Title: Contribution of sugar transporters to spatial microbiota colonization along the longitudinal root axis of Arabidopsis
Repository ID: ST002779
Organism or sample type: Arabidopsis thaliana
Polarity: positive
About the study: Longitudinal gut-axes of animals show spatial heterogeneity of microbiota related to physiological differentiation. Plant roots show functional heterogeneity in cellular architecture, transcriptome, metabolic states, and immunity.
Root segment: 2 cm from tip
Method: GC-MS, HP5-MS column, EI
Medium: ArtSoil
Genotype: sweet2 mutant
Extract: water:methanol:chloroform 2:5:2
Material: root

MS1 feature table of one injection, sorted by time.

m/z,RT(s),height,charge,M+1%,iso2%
133.0,490,5.5e3,-,-,-
117.0,490,4.6e3,-,-,-
131.0,490,9.2e3,-,-,-
146.1,491,1.2e4,-,-,-
74.0,491,9.8e3,-,-,-
66.0,491,8.4e3,-,-,-
132.0,491,5.4e3,-,-,-
115.0,491,2.8e3,-,-,-
114.0,491,2.7e3,-,-,-
115.9,491,1.9e3,-,-,-
86.0,491,1.6e3,-,-,-
100.0,491,7.5e3,-,-,-
87.0,491,6.3e3,-,-,-
186.0,491,5.4e3,-,-,-
204.0,491,4.0e3,-,-,-
64.0,491,3.3e3,-,-,-
71.0,491,2.7e3,-,-,-
156.9,491,2.6e3,-,-,-
70.0,491,2.2e3,-,-,-
155.0,491,2.2e3,-,-,-
101.0,491,2.1e3,-,-,-
174.1,491,3.4e3,-,-,-
157.9,492,1.7e3,-,-,-
96.0,492,2.3e3,-,-,-
85.0,492,2.1e3,-,-,-
209.0,493,2.2e3,1,20,-
221.1,493,8.0e3,1,24,12
248.0,496,3.3e3,1,21,16
146.0,496,1.6e3,-,-,-
103.0,497,1.1e4,1,15,-
180.1,497,1.0e4,-,-,-
66.0,497,8.8e3,-,-,-
101.0,497,7.5e3,-,-,-
191.0,497,4.5e3,1,19,-
88.0,497,3.9e3,-,-,-
145.0,497,2.9e3,-,-,-
95.0,497,2.4e3,-,-,-
235.1,497,1.8e3,1,21,-
100.0,497,5.1e3,-,-,-
106.0,497,4.7e3,-,-,-
89.0,497,3.3e3,-,-,-
205.0,497,2.4e3,1,22,-
61.0,497,2.4e3,-,-,-
115.0,497,2.9e3,-,-,-
195.0,499,1.6e3,-,-,-
194.0,499,5.3e3,-,-,-
228.0,499,3.4e3,-,-,-
89.5,499,1.7e3,-,-,-
227.0,500,2.5e3,-,-,-
110.0,500,1.4e4,1,7,2
336.0,500,8.6e3,1,21,9
241.0,500,4.4e3,-,-,-
242.1,500,2.0e3,-,-,-
210.9,500,1.9e3,1,20,15
225.0,500,1.8e3,1,22,-
299.0,501,2.1e3,-,-,-
117.0,502,4.6e3,-,-,-
144.0,502,1.8e3,-,-,-
217.0,502,4.2e3,1,22,14
209.0,505,1.9e3,1,20,-
175.1,505,5.8e3,1,20,-
113.0,506,2.3e3,-,-,-
115.0,506,2.3e3,-,-,-
114.0,506,2.2e3,-,-,-
116.0,507,1.4e4,-,-,-
100.0,507,4.3e3,-,-,-
103.0,507,3.9e3,-,-,-
158.0,507,2.0e3,-,-,-
159.0,507,2.0e3,-,-,-
219.1,507,1.9e3,1,26,-
144.0,507,2.6e3,-,-,-
234.0,507,1.7e3,-,-,-
146.1,507,2.8e3,-,-,-
129.0,508,6.4e3,-,-,-
67.0,508,2.3e3,-,-,-
157.0,508,2.1e3,-,-,-
145.0,508,4.0e3,-,-,-
118.0,508,3.6e3,-,-,-
85.0,508,1.8e3,-,-,-
119.0,508,1.7e3,-,-,-
173.0,508,1.6e3,-,-,-
228.0,509,1.1e4,-,-,-
110.0,509,4.8e3,-,-,-
88.0,509,2.1e3,-,-,-
229.0,509,5.5e3,-,-,-
314.0,509,5.4e3,1,20,13
352.1,509,2.6e3,1,38,22
230.0,509,1.9e3,-,-,-
208.0,509,1.6e3,-,-,-
406.1,509,4.9e3,1,31,20
98.0,509,3.3e3,-,-,-
125.0,509,2.6e3,-,-,-
70.0,510,3.4e3,-,-,-
97.0,510,1.7e3,-,-,-
211.0,510,2.7e3,1,21,-
171.1,510,4.1e3,1,17,-
115.0,510,2.0e3,-,-,-
186.0,511,3.0e3,1,20,-
143.0,513,1.8e3,-,-,-
117.0,514,3.8e3,-,-,-
115.0,514,2.0e3,-,-,-
262.1,514,7.5e3,1,28,17
114.0,514,3.7e3,-,-,-
172.1,514,3.5e3,-,-,-
146.0,514,2.7e3,-,-,-
132.0,514,2.5e3,-,-,-
133.0,514,9.2e3,-,-,-
87.0,514,3.3e3,-,-,-
188.0,514,2.4e3,-,-,-
144.0,514,2.1e3,-,-,-
89.0,514,1.7e3,-,-,-
128.0,515,2.6e3,-,-,-
116.0,515,1.9e3,-,-,-
259.0,515,4.9e3,1,18,14
189.0,515,2.0e3,-,-,-
180.0,515,2.8e3,-,-,-
182.0,515,1.7e3,-,-,-
201.1,516,2.6e3,1,22,-
232.1,517,2.8e3,-,-,-
156.1,518,4.9e3,-,-,-
173.1,519,6.1e3,-,-,-
128.0,519,4.2e3,-,-,-
98.0,519,1.9e3,-,-,-
129.0,519,1.1e4,-,-,-
293.1,519,3.8e3,-,-,-
97.0,519,2.7e3,-,-,-
203.0,519,1.2e4,-,-,-
101.0,519,8.0e3,-,-,-
373.1,519,7.9e3,1,34,19
126.0,519,6.8e3,-,-,-
217.1,519,5.5e3,-,-,-
84.0,519,4.3e3,-,-,-
143.0,519,3.4e3,-,-,-
96.0,519,3.2e3,-,-,-
93.0,519,3.1e3,-,-,-
99.0,519,2.7e3,-,-,-
94.9,519,2.1e3,-,-,-
91.9,519,2.0e3,-,-,-
359.0,519,1.9e3,1,39,21
171.0,519,1.7e3,-,-,-
174.0,519,1.7e3,-,-,-
107.0,519,1.5e4,1,15,23
116.0,519,1.3e4,-,-,-
89.0,519,1.3e4,-,-,-
85.0,519,1.3e4,-,-,-
71.1,519,1.2e4,-,-,-
180.0,519,1.2e4,-,-,-
120.0,519,1.2e4,-,-,-
104.0,519,1.1e4,-,-,-
175.0,519,9.7e3,-,-,-
176.0,519,9.1e3,-,-,-
70.0,519,8.4e3,-,-,-
113.0,519,7.7e3,-,-,-
90.9,519,6.5e3,-,-,-
102.0,519,6.1e3,-,-,-
164.0,519,5.5e3,-,-,-
89.8,519,5.0e3,-,-,-
88.0,519,3.6e3,-,-,-
295.1,519,2.4e3,-,-,-
83.0,519,2.3e3,-,-,-
311.1,519,2.2e3,-,-,-
162.0,519,2.1e3,-,-,-
82.0,519,2.0e3,-,-,-
184.9,519,1.8e3,-,-,-
239.0,520,1.4e4,1,20,29
145.0,520,1.3e4,-,-,-
297.1,520,8.8e3,-,-,-
161.0,520,7.6e3,-,-,-
387.2,520,6.9e3,1,38,20
106.0,520,5.1e3,-,-,-
237.0,520,4.6e3,-,-,-
252.0,520,3.5e3,-,-,-
86.0,520,2.1e3,-,-,-
112.0,520,2.0e3,-,-,-
281.0,520,2.3e3,-,-,-
280.1,520,1.7e3,-,-,-
265.0,520,1.7e3,-,-,-
175.0,522,4.7e3,-,-,-
224.0,522,4.3e3,-,-,-
238.0,522,2.5e3,-,-,-
247.0,522,2.1e3,1,19,-
254.1,522,3.7e3,-,-,-
217.0,522,2.3e3,-,-,-
146.1,523,7.8e3,-,-,-
144.1,523,2.6e3,-,-,-
110.0,524,5.2e3,-,-,-
172.0,524,2.0e3,-,-,-
279.0,524,1.7e3,-,-,-
131.0,524,1.2e4,-,-,-
173.1,524,1.2e4,1,17,-
129.0,524,6.6e3,-,-,-
101.0,524,5.4e3,-,-,-
116.0,524,3.5e3,-,-,-
157.0,524,1.7e3,-,-,-
229.0,524,2.3e3,1,26,21
155.0,525,7.4e3,-,-,-
163.0,525,3.2e3,1,15,-
143.0,525,2.2e3,-,-,-
181.0,525,1.0e4,1,12,-
171.0,525,8.8e3,-,-,-
